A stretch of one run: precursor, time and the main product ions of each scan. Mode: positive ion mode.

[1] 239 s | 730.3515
ion 728.447: 3
ion 653.444: 3
ion 652.441: 6
ion 527.313: 3
ion 488.316: 2
ion 440.277: 2
ion 391.256: 5
ion 341.156: 4
ion 340.153: 15
ion 284.143: 3
ion 257.111: 3
ion 245.183: 12
ion 245.144: 8
ion 244.180: 100
ion 244.144: 15
ion 243.093: 4
ion 229.169: 6
ion 226.169: 17
ion 226.131: 4
ion 218.150: 6
ion 217.146: 44
ion 215.098: 2
ion 213.172: 2
ion 197.139: 2
ion 169.144: 3
ion 167.091: 6
ion 147.121: 22
ion 147.085: 3
ion 130.094: 5
ion 129.109: 17
ion 120.087: 3
ion 101.113: 3
ion 84.085: 8
ion 71.072: 2
ion 70.069: 53

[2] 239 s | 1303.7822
ion 654.447: 5
ion 653.445: 27
ion 652.442: 79
ion 441.280: 13
ion 440.277: 58
ion 410.308: 5
ion 409.305: 22
ion 381.309: 4
ion 310.231: 6
ion 245.146: 11
ion 244.143: 100
ion 197.140: 5

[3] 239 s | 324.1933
ion 322.207: 3
ion 310.231: 12
ion 245.146: 7
ion 244.143: 100
ion 227.116: 16
ion 213.172: 25
ion 211.156: 3
ion 209.115: 4
ion 198.137: 2
ion 197.140: 13
ion 186.179: 3
ion 185.175: 52
ion 183.160: 2
ion 181.119: 2
ion 169.143: 20
ion 147.085: 25
ion 130.057: 19
ion 116.077: 10
ion 115.093: 3
ion 110.077: 4
ion 101.077: 3
ion 86.101: 36
ion 84.049: 8
ion 72.084: 31
ion 71.072: 2
ion 70.069: 70

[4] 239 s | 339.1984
ion 239.129: 23
ion 222.102: 5
ion 213.171: 8
ion 211.144: 6
ion 195.099: 11
ion 185.175: 16
ion 167.102: 17
ion 166.071: 11
ion 138.074: 6
ion 122.077: 6
ion 120.088: 12
ion 117.080: 7
ion 116.077: 100
ion 110.077: 34
ion 86.101: 45
ion 84.049: 5
ion 72.084: 16
ion 70.069: 52

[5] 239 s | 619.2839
ion 617.368: 14
ion 376.190: 3
ion 360.213: 5
ion 343.210: 2
ion 342.205: 15
ion 341.202: 100
ion 324.174: 3
ion 317.211: 2
ion 316.205: 7
ion 284.154: 2
ion 252.140: 3
ion 251.136: 14
ion 245.146: 12
ion 244.143: 79
ion 233.110: 3
ion 229.168: 5
ion 227.117: 5
ion 217.146: 8
ion 211.156: 6
ion 206.111: 4
ion 195.123: 3
ion 184.163: 2
ion 183.160: 16
ion 167.127: 2
ion 155.090: 9
ion 147.085: 17
ion 130.057: 4
ion 127.094: 8
ion 126.062: 6
ion 120.088: 7
ion 116.078: 3
ion 110.077: 2
ion 104.059: 4
ion 98.065: 3
ion 86.101: 3
ion 70.069: 23

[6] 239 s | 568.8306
ion 491.316: 3
ion 489.300: 7
ion 468.275: 8
ion 440.276: 5
ion 339.223: 8
ion 329.203: 3
ion 261.138: 3
ion 244.144: 25
ion 243.149: 4
ion 233.140: 4
ion 231.130: 12
ion 230.127: 100
ion 229.168: 25
ion 228.183: 3
ion 226.131: 20
ion 213.174: 4
ion 213.100: 9
ion 211.158: 6
ion 198.136: 4
ion 197.139: 5
ion 185.176: 3
ion 183.160: 6
ion 169.143: 4
ion 147.086: 4
ion 136.083: 4
ion 133.068: 6
ion 129.109: 10
ion 116.077: 3
ion 115.093: 4
ion 110.077: 2
ion 86.101: 10
ion 84.085: 3
ion 72.085: 4
ion 70.069: 28

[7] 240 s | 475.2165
ion 247.125: 3
ion 247.089: 3
ion 230.171: 12
ion 229.168: 100
ion 219.093: 7
ion 183.159: 3
ion 171.086: 15
ion 159.068: 2
ion 153.074: 3
ion 104.059: 4
ion 70.069: 29

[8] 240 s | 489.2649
ion 376.209: 8
ion 375.233: 4
ion 374.231: 21
ion 280.153: 4
ion 279.151: 24
ion 263.154: 5
ion 261.139: 8
ion 246.146: 3
ion 245.143: 22
ion 235.158: 6
ion 234.146: 7
ion 233.142: 46
ion 230.172: 5
ion 229.168: 100
ion 217.145: 2
ion 212.160: 3
ion 211.157: 20
ion 184.163: 2
ion 183.160: 25
ion 137.087: 5
ion 136.083: 71
ion 126.062: 5
ion 120.088: 5
ion 119.056: 2
ion 116.077: 28
ion 98.065: 9
ion 91.059: 3
ion 86.101: 18
ion 72.084: 3
ion 71.072: 4
ion 70.069: 88

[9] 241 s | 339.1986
ion 261.149: 4
ion 244.143: 5
ion 240.132: 5
ion 239.128: 34
ion 222.100: 8
ion 217.147: 4
ion 213.171: 5
ion 211.140: 10
ion 205.129: 6
ion 195.098: 12
ion 185.175: 14
ion 167.103: 16
ion 166.071: 12
ion 138.073: 4
ion 122.078: 4
ion 120.088: 14
ion 118.092: 6
ion 117.080: 6
ion 116.077: 100
ion 110.077: 32
ion 86.101: 40
ion 84.049: 4
ion 72.085: 19
ion 70.069: 49

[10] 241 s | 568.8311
ion 489.300: 4
ion 485.803: 2
ion 469.277: 3
ion 468.274: 10
ion 440.278: 3
ion 339.223: 8
ion 329.201: 3
ion 314.191: 3
ion 245.129: 3
ion 244.144: 16
ion 243.151: 4
ion 231.130: 11
ion 230.127: 100
ion 229.169: 16
ion 228.184: 4
ion 227.134: 3
ion 226.132: 18
ion 217.133: 4
ion 215.152: 2
ion 213.099: 9
ion 211.157: 6
ion 198.136: 3
ion 197.139: 3
ion 183.160: 5
ion 173.138: 4
ion 169.143: 4
ion 147.085: 3
ion 136.084: 3
ion 133.069: 6
ion 129.109: 10
ion 116.077: 3
ion 115.093: 3
ion 86.101: 9
ion 84.086: 5
ion 72.084: 4
ion 70.069: 32

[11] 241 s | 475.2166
ion 247.125: 2
ion 247.090: 3
ion 230.171: 12
ion 229.168: 100
ion 219.093: 7
ion 183.160: 3
ion 171.086: 14
ion 159.068: 2
ion 153.074: 2
ion 104.059: 4
ion 86.101: 2
ion 70.069: 29

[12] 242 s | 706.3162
ion 652.442: 5
ion 429.243: 19
ion 428.240: 100
ion 341.203: 8
ion 332.185: 9
ion 331.182: 60
ion 323.191: 10
ion 314.155: 7
ion 313.171: 4
ion 305.179: 3
ion 301.169: 8
ion 279.133: 8
ion 252.140: 4
ion 251.136: 26
ion 245.143: 5
ion 244.144: 15
ion 234.122: 12
ion 229.168: 4
ion 227.134: 5
ion 226.132: 31
ion 217.146: 3
ion 217.095: 11
ion 216.110: 12
ion 213.173: 3
ion 206.112: 6
ion 198.135: 6
ion 197.139: 3
ion 195.124: 9
ion 169.143: 4
ion 167.128: 3
ion 126.063: 9
ion 120.088: 3
ion 104.058: 4
ion 101.077: 6
ion 98.065: 3
ion 70.069: 23

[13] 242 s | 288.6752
ion 273.198: 4
ion 252.167: 4
ion 251.165: 30
ion 224.172: 2
ion 223.169: 19
ion 206.140: 2
ion 178.144: 18
ion 149.100: 3
ion 138.075: 2
ion 131.089: 10
ion 117.080: 4
ion 116.077: 70
ion 114.061: 4
ion 111.081: 6
ion 110.077: 100
ion 95.065: 4
ion 93.050: 4
ion 86.101: 17
ion 86.065: 4
ion 83.065: 4
ion 71.072: 2
ion 70.069: 35

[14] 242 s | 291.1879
ion 274.201: 6
ion 273.198: 32
ion 255.186: 9
ion 252.167: 10
ion 251.165: 9
ion 223.168: 11
ion 179.147: 8
ion 178.143: 7
ion 161.117: 5
ion 149.101: 27
ion 132.074: 7
ion 131.089: 84
ion 125.104: 6
ion 117.081: 10
ion 116.077: 100
ion 114.061: 39
ion 111.081: 10
ion 110.078: 64
ion 97.106: 10
ion 95.066: 5
ion 86.101: 15
ion 86.064: 43
ion 85.081: 10
ion 83.090: 8
ion 71.072: 6
ion 70.069: 52
ion 68.053: 4

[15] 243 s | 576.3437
ion 505.333: 3
ion 461.317: 6
ion 327.231: 5
ion 326.227: 25
ion 300.208: 3
ion 252.169: 5
ion 251.165: 53
ion 245.146: 4
ion 244.144: 19
ion 234.139: 3
ion 230.171: 3
ion 230.128: 2
ion 229.168: 32
ion 224.172: 14
ion 223.168: 100
ion 217.145: 2
ion 212.159: 5
ion 211.156: 43
ion 206.141: 8
ion 185.176: 3
ion 184.163: 9
ion 183.160: 83
ion 179.148: 4
ion 178.144: 37
ion 169.144: 3
ion 166.071: 3
ion 147.085: 4
ion 138.074: 13
ion 136.083: 7
ion 129.110: 3
ion 120.087: 5
ion 116.077: 27
ion 111.080: 6
ion 110.077: 100
ion 86.101: 14
ion 70.069: 45

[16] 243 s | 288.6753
ion 273.197: 3
ion 252.168: 4
ion 251.165: 30
ion 224.171: 3
ion 223.168: 19
ion 183.161: 2
ion 178.144: 20
ion 161.118: 3
ion 149.101: 2
ion 138.075: 4
ion 131.089: 7
ion 117.081: 4
ion 116.077: 73
ion 114.062: 6
ion 111.081: 8
ion 110.077: 100
ion 95.065: 4
ion 93.050: 3
ion 86.101: 16
ion 86.064: 4
ion 83.065: 4
ion 70.069: 32

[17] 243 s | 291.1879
ion 273.198: 29
ion 255.186: 9
ion 252.170: 9
ion 251.164: 11
ion 224.171: 5
ion 223.169: 13
ion 179.148: 6
ion 178.144: 8
ion 161.117: 6
ion 149.101: 22
ion 132.091: 7
ion 132.073: 6
ion 131.089: 72
ion 125.104: 5
ion 122.078: 7
ion 117.080: 12
ion 116.077: 100
ion 114.061: 36
ion 111.081: 13
ion 110.078: 61
ion 97.106: 9
ion 95.066: 7
ion 86.101: 16
ion 86.065: 38
ion 85.080: 8
ion 83.091: 7
ion 71.072: 5
ion 70.069: 52

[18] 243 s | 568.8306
ion 564.326: 2
ion 489.299: 2
ion 485.800: 4
ion 468.274: 11
ion 339.224: 6
ion 329.201: 2
ion 314.192: 4
ion 244.145: 7
ion 243.149: 4
ion 233.141: 3
ion 232.130: 2
ion 231.130: 10
ion 230.127: 100
ion 229.169: 8
ion 228.185: 4
ion 227.137: 2
ion 226.132: 20
ion 217.130: 5
ion 213.099: 7
ion 211.157: 3
ion 198.135: 3
ion 197.140: 3
ion 183.161: 4
ion 173.138: 4
ion 169.144: 3
ion 133.068: 5
ion 129.109: 9
ion 110.077: 3
ion 101.076: 2
ion 86.101: 8
ion 84.086: 3
ion 72.084: 4
ion 70.069: 25

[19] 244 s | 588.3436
ion 588.342: 24
ion 474.321: 4
ion 473.316: 16
ion 360.224: 3
ion 327.229: 5
ion 326.227: 27
ion 266.165: 3
ion 264.169: 13
ion 263.166: 91
ion 245.143: 4
ion 244.144: 7
ion 236.173: 10
ion 235.170: 62
ion 229.169: 19
ion 226.132: 3
ion 218.142: 7
ion 217.132: 3
ion 212.161: 6
ion 211.157: 46
ion 197.140: 7
ion 184.164: 11
ion 183.160: 100
ion 169.143: 15
ion 155.091: 3
ion 150.075: 8
ion 136.084: 4
ion 129.110: 6
ion 122.078: 48
ion 120.088: 5
ion 116.077: 29
ion 110.078: 7
ion 104.059: 3
ion 95.065: 23
ion 86.101: 14
ion 72.085: 4
ion 70.069: 52

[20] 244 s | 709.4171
ion 707.369: 10
ion 498.306: 3
ion 497.303: 11
ion 430.246: 2
ion 429.244: 9
ion 428.240: 11
ion 409.305: 3
ion 332.185: 4
ion 331.182: 6
ion 311.234: 2
ion 310.232: 11
ion 302.172: 14
ion 301.169: 100
ion 284.141: 12
ion 251.137: 3
ion 244.143: 3
ion 227.135: 4
ion 226.132: 34
ion 214.175: 2
ion 213.172: 19
ion 211.157: 3
ion 204.110: 19
ion 198.136: 10
ion 197.140: 13
ion 187.082: 7
ion 186.098: 6
ion 185.176: 10
ion 170.146: 3
ion 169.143: 25
ion 115.093: 4
ion 86.101: 4
ion 72.085: 2
ion 70.069: 23

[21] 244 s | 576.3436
ion 461.316: 7
ion 445.776: 3
ion 445.275: 8
ion 330.214: 3
ion 327.230: 5
ion 326.228: 25
ion 300.210: 3
ion 263.155: 7
ion 252.169: 7
ion 251.166: 56
ion 245.145: 6
ion 244.144: 26
ion 235.157: 8
ion 230.172: 3
ion 230.127: 4
ion 229.168: 27
ion 224.172: 14
ion 223.169: 100
ion 212.160: 5
ion 211.157: 41
ion 206.141: 9
ion 184.163: 8
ion 183.160: 84
ion 179.147: 3
ion 178.145: 34
ion 166.071: 3
ion 147.086: 6
ion 138.074: 13
ion 136.083: 20
ion 129.110: 4
ion 120.088: 7
ion 116.077: 27
ion 111.081: 6
ion 110.077: 100
ion 86.101: 14
ion 70.069: 41

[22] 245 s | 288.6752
ion 252.170: 5
ion 251.166: 26
ion 224.172: 3
ion 223.169: 16
ion 178.144: 18
ion 138.075: 2
ion 131.090: 3
ion 117.080: 4
ion 116.077: 65
ion 111.080: 6
ion 110.078: 100
ion 95.066: 2
ion 93.050: 3
ion 86.101: 16
ion 86.065: 2
ion 83.065: 4
ion 70.069: 29

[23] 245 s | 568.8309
ion 566.840: 3
ion 486.303: 3
ion 485.800: 7
ion 469.277: 3
ion 468.275: 10
ion 339.223: 9
ion 329.202: 4
ion 314.190: 2
ion 245.144: 3
ion 244.180: 2
ion 244.144: 4
ion 243.152: 3
ion 233.142: 4
ion 231.130: 10
ion 230.127: 100
ion 229.169: 6
ion 228.184: 4
ion 227.136: 2
ion 226.132: 19
ion 217.134: 4
ion 213.100: 7
ion 198.135: 4
ion 183.161: 3
ion 173.139: 2
ion 169.143: 2
ion 143.126: 3
ion 136.084: 3
ion 133.069: 5
ion 129.110: 10
ion 116.077: 2
ion 115.093: 3
ion 110.078: 2
ion 86.101: 9
ion 84.085: 4
ion 72.085: 4
ion 70.069: 27

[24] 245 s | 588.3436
ion 588.340: 27
ion 474.320: 5
ion 473.316: 18
ion 360.224: 3
ion 327.231: 3
ion 326.228: 25
ion 266.165: 4
ion 264.170: 12
ion 263.166: 100
ion 245.144: 3
ion 244.180: 3
ion 244.144: 6
ion 236.174: 8
ion 235.169: 62
ion 229.169: 19
ion 226.133: 3
ion 218.146: 4
ion 217.146: 4
ion 212.159: 5
ion 211.157: 44
ion 197.140: 8
ion 184.164: 9
ion 183.160: 89
ion 181.107: 4
ion 169.144: 16
ion 150.075: 7
ion 129.109: 8
ion 123.082: 4
ion 122.078: 46
ion 120.087: 6
ion 116.077: 29
ion 110.078: 10
ion 95.066: 21
ion 86.101: 17
ion 84.086: 3
ion 70.069: 51

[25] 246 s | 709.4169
ion 707.370: 18
ion 706.368: 2
ion 498.307: 3
ion 497.304: 11
ion 430.246: 4
ion 429.244: 14
ion 428.241: 19
ion 332.185: 6
ion 331.181: 10
ion 324.167: 3
ion 310.232: 12
ion 302.172: 15
ion 301.169: 100
ion 284.142: 12
ion 251.137: 4
ion 244.144: 4
ion 234.123: 2
ion 227.136: 7
ion 226.132: 38
ion 217.095: 2
ion 213.173: 21
ion 213.137: 2
ion 211.157: 3
ion 204.110: 20
ion 198.136: 12
ion 197.140: 15
ion 187.083: 8
ion 186.098: 7
ion 185.176: 14
ion 170.147: 3
ion 169.144: 27
ion 115.093: 5
ion 101.077: 3
ion 86.101: 3
ion 72.085: 4
ion 70.069: 26

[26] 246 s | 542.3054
ion 540.372: 22
ion 533.341: 11
ion 460.279: 10
ion 429.281: 12
ion 428.278: 48
ion 410.269: 32
ion 393.251: 12
ion 329.205: 17
ion 328.711: 9
ion 311.191: 18
ion 296.191: 13
ion 247.145: 10
ion 245.146: 15
ion 244.144: 60
ion 229.168: 11
ion 228.149: 26
ion 226.169: 12
ion 217.134: 9
ion 215.152: 55
ion 212.153: 13
ion 211.158: 17
ion 200.152: 19
ion 197.177: 15
ion 197.140: 15
ion 183.160: 25
ion 172.125: 12
ion 171.123: 51
ion 169.144: 35
ion 147.086: 13
ion 143.126: 100
ion 129.110: 14
ion 116.077: 9
ion 110.077: 11
ion 86.101: 65
ion 72.085: 24
ion 70.069: 66

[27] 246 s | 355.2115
ion 346.709: 11
ion 310.231: 10
ion 301.169: 44
ion 288.697: 15
ion 284.141: 18
ion 268.147: 6
ion 253.145: 6
ion 251.137: 7
ion 226.132: 17
ion 213.173: 35
ion 211.158: 8
ion 198.138: 9
ion 197.140: 14
ion 187.083: 16
ion 186.100: 11
ion 185.176: 48
ion 183.160: 14
ion 169.144: 25
ion 156.086: 5
ion 131.089: 9
ion 129.109: 10
ion 125.103: 6
ion 120.088: 7
ion 116.077: 40
ion 115.093: 22
ion 110.078: 46
ion 106.056: 10
ion 104.059: 33
ion 101.077: 13
ion 97.107: 9
ion 86.101: 55
ion 86.065: 12
ion 84.086: 6
ion 84.049: 29
ion 72.085: 33
ion 70.069: 100

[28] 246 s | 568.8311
ion 566.848: 4
ion 486.305: 3
ion 485.801: 10
ion 469.277: 3
ion 468.275: 8
ion 339.225: 8
ion 329.201: 3
ion 244.183: 2
ion 244.144: 3
ion 243.149: 4
ion 233.142: 4
ion 231.131: 10
ion 230.127: 100
ion 229.168: 3
ion 228.184: 4
ion 227.136: 3
ion 226.132: 20
ion 217.134: 3
ion 213.100: 9
ion 211.156: 2
ion 198.136: 4
ion 197.141: 2
ion 183.161: 3
ion 171.123: 3
ion 169.143: 2
ion 143.126: 3
ion 136.084: 2
ion 133.069: 5
ion 129.109: 9
ion 115.093: 3
ion 86.101: 7
ion 84.085: 3
ion 72.084: 4
ion 70.069: 26

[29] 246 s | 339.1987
ion 288.198: 3
ion 279.161: 3
ion 261.151: 3
ion 245.143: 2
ion 240.130: 3
ion 239.128: 35
ion 233.154: 5
ion 229.170: 3
ion 222.101: 8
ion 221.117: 3
ion 217.147: 3
ion 211.138: 11
ion 205.130: 3
ion 204.089: 2
ion 195.099: 14
ion 193.120: 4
ion 183.159: 3
ion 178.144: 2
ion 167.103: 14
ion 166.106: 2
ion 166.071: 12
ion 150.075: 2
ion 138.074: 4
ion 129.109: 4
ion 122.079: 6
ion 120.088: 17
ion 118.093: 4
ion 117.081: 6
ion 116.077: 100
ion 110.077: 35
ion 86.101: 27
ion 84.086: 2
ion 84.049: 4
ion 72.084: 9
ion 71.073: 2
ion 70.069: 50

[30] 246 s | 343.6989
ion 311.203: 3
ion 288.697: 5
ion 278.172: 4
ion 243.149: 6
ion 230.171: 6
ion 230.128: 5
ion 229.168: 53
ion 217.146: 4
ion 215.150: 6
ion 214.143: 18
ion 213.100: 7
ion 197.115: 7
ion 186.146: 8
ion 183.160: 8
ion 169.119: 12
ion 157.118: 3
ion 156.104: 4
ion 155.090: 7
ion 154.106: 3
ion 142.106: 4
ion 140.090: 2
ion 133.069: 3
ion 129.110: 6
ion 127.094: 5
ion 120.087: 8
ion 116.077: 21
ion 115.094: 4
ion 113.077: 3
ion 112.094: 13
ion 110.078: 17
ion 86.101: 25
ion 84.085: 9
ion 72.086: 2
ion 71.072: 7
ion 70.069: 100

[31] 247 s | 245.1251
ion 217.147: 15
ion 172.122: 11
ion 155.086: 7
ion 154.083: 81
ion 153.075: 9
ion 137.079: 3
ion 131.056: 3
ion 126.087: 3
ion 125.079: 2
ion 121.091: 8
ion 120.088: 100
ion 112.033: 4
ion 105.076: 2
ion 103.060: 9
ion 98.066: 20
ion 91.059: 3
ion 71.072: 2
ion 70.069: 52

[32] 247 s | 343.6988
ion 311.203: 3
ion 288.696: 5
ion 278.172: 3
ion 244.150: 2
ion 243.148: 6
ion 231.132: 2
ion 230.172: 8
ion 230.127: 6
ion 229.168: 54
ion 217.147: 3
ion 215.150: 6
ion 214.143: 18
ion 213.100: 7
ion 211.156: 3
ion 197.115: 6
ion 186.147: 9
ion 183.160: 6
ion 170.123: 2
ion 169.118: 14
ion 157.117: 3
ion 156.103: 4
ion 155.091: 7
ion 142.105: 4
ion 133.068: 3
ion 129.110: 6
ion 127.094: 8
ion 120.088: 7
ion 116.077: 14
ion 115.093: 3
ion 112.093: 13
ion 110.077: 14
ion 86.102: 21
ion 84.086: 5
ion 72.084: 2
ion 71.072: 4
ion 70.069: 100

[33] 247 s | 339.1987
ion 288.198: 2
ion 261.150: 3
ion 251.167: 2
ion 240.132: 3
ion 239.129: 26
ion 233.155: 5
ion 229.170: 2
ion 222.101: 5
ion 221.117: 4
ion 217.148: 3
ion 211.141: 10
ion 205.132: 2
ion 195.100: 10
ion 193.120: 3
ion 183.162: 3
ion 167.103: 10
ion 166.108: 2
ion 166.072: 8
ion 138.074: 4
ion 129.109: 2
ion 122.079: 6
ion 120.088: 10
ion 118.093: 4
ion 117.080: 7
ion 116.077: 100
ion 111.080: 2
ion 110.078: 30
ion 87.105: 2
ion 86.101: 24
ion 84.086: 2
ion 84.049: 3
ion 72.084: 6
ion 71.073: 2
ion 70.069: 41

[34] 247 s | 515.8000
ion 410.257: 37
ion 409.755: 90
ion 407.230: 10
ion 363.201: 18
ion 251.165: 15
ion 244.181: 10
ion 230.172: 16
ion 229.169: 100
ion 226.170: 11
ion 226.133: 20
ion 223.170: 16
ion 215.152: 17
ion 213.172: 33
ion 211.157: 17
ion 203.115: 16
ion 201.117: 10
ion 198.137: 9
ion 197.140: 17
ion 185.176: 37
ion 185.103: 10
ion 183.161: 24
ion 175.118: 12
ion 169.144: 56
ion 159.086: 9
ion 155.091: 15
ion 143.126: 9
ion 130.094: 9
ion 129.110: 35
ion 120.087: 9
ion 116.078: 14
ion 110.077: 47
ion 104.058: 9
ion 86.101: 47
ion 84.085: 16
ion 72.085: 27
ion 70.069: 81

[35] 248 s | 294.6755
ion 264.170: 9
ion 263.166: 71
ion 236.173: 5
ion 235.169: 27
ion 183.161: 10
ion 150.076: 5
ion 141.110: 2
ion 133.046: 2
ion 123.082: 7
ion 122.078: 95
ion 120.087: 2
ion 117.081: 4
ion 116.077: 100
ion 110.077: 7
ion 95.066: 31
ion 87.105: 3
ion 86.101: 29
ion 71.072: 3
ion 70.069: 49

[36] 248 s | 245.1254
ion 217.147: 13
ion 172.123: 11
ion 155.086: 7
ion 154.083: 84
ion 153.075: 10
ion 137.079: 3
ion 131.058: 3
ion 126.087: 3
ion 125.079: 2
ion 121.091: 7
ion 120.088: 100
ion 112.033: 4
ion 105.076: 3
ion 103.060: 9
ion 98.066: 20
ion 91.060: 3
ion 71.072: 3
ion 70.069: 53

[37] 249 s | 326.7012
ion 323.210: 5
ion 322.207: 5
ion 310.231: 11
ion 245.148: 12
ion 244.144: 95
ion 229.169: 4
ion 227.117: 14
ion 214.176: 4
ion 213.173: 28
ion 211.157: 3
ion 210.119: 5
ion 209.116: 11
ion 197.141: 17
ion 192.088: 4
ion 186.179: 6
ion 185.176: 67
ion 183.161: 5
ion 181.119: 5
ion 169.144: 24
ion 166.070: 4
ion 147.085: 24
ion 136.093: 3
ion 130.058: 19
ion 120.072: 4
ion 117.081: 7
ion 116.077: 37
ion 115.094: 4
ion 111.081: 3
ion 110.078: 17
ion 102.061: 3
ion 87.105: 5
ion 86.101: 57
ion 84.049: 10
ion 72.085: 34
ion 71.072: 7
ion 70.069: 100

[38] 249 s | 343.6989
ion 311.203: 3
ion 288.697: 4
ion 278.173: 4
ion 243.149: 4
ion 230.172: 7
ion 230.127: 4
ion 229.169: 54
ion 217.147: 5
ion 216.152: 2
ion 215.151: 7
ion 214.143: 21
ion 213.100: 4
ion 197.116: 7
ion 186.146: 9
ion 183.160: 5
ion 169.119: 17
ion 157.118: 4
ion 156.104: 3
ion 155.091: 6
ion 154.107: 3
ion 142.106: 4
ion 129.110: 2
ion 127.094: 7
ion 120.088: 8
ion 116.078: 7
ion 115.094: 3
ion 113.078: 3
ion 112.093: 17
ion 110.078: 9
ion 86.101: 17
ion 84.086: 4
ion 71.072: 5
ion 70.069: 100

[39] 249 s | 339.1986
ion 261.151: 3
ion 251.167: 2
ion 240.132: 5
ion 239.129: 31
ion 233.155: 5
ion 229.170: 2
ion 223.169: 2
ion 222.101: 5
ion 221.117: 4
ion 211.136: 10
ion 195.100: 12
ion 193.119: 3
ion 167.103: 12
ion 166.072: 10
ion 138.074: 4
ion 129.111: 2
ion 122.079: 5
ion 120.088: 7
ion 118.094: 2
ion 117.081: 7
ion 116.077: 100
ion 110.078: 32
ion 86.101: 22
ion 84.086: 4
ion 84.050: 2
ion 72.084: 5
ion 71.073: 3
ion 70.069: 40

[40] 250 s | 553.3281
ion 440.278: 4
ion 343.220: 8
ion 327.231: 6
ion 326.227: 34
ion 326.192: 7
ion 325.207: 12
ion 310.168: 3
ion 309.165: 18
ion 308.180: 6
ion 307.197: 2
ion 267.151: 7
ion 264.151: 4
ion 245.128: 2
ion 239.154: 7
ion 230.172: 12
ion 229.169: 100
ion 213.119: 3
ion 212.116: 38
ion 211.157: 12
ion 200.152: 6
ion 195.088: 11
ion 184.119: 14
ion 183.160: 13
ion 167.092: 11
ion 126.062: 4
ion 125.078: 4
ion 98.066: 4
ion 87.061: 6
ion 86.101: 13
ion 70.069: 43

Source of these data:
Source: Burkholderia
Mass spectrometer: impact
Preparation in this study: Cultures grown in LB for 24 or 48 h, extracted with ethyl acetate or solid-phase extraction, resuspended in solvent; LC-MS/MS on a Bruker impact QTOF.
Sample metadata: extract: solid-phase extraction; time: 48 h; medium: LB; genotype: hmgA variant; strain: Burkholderia cenocepacia J2315 hmgA variant
Data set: Burkholderia trimethoprim LB
Keywords: Burkholderia, Trimethoprim
Repository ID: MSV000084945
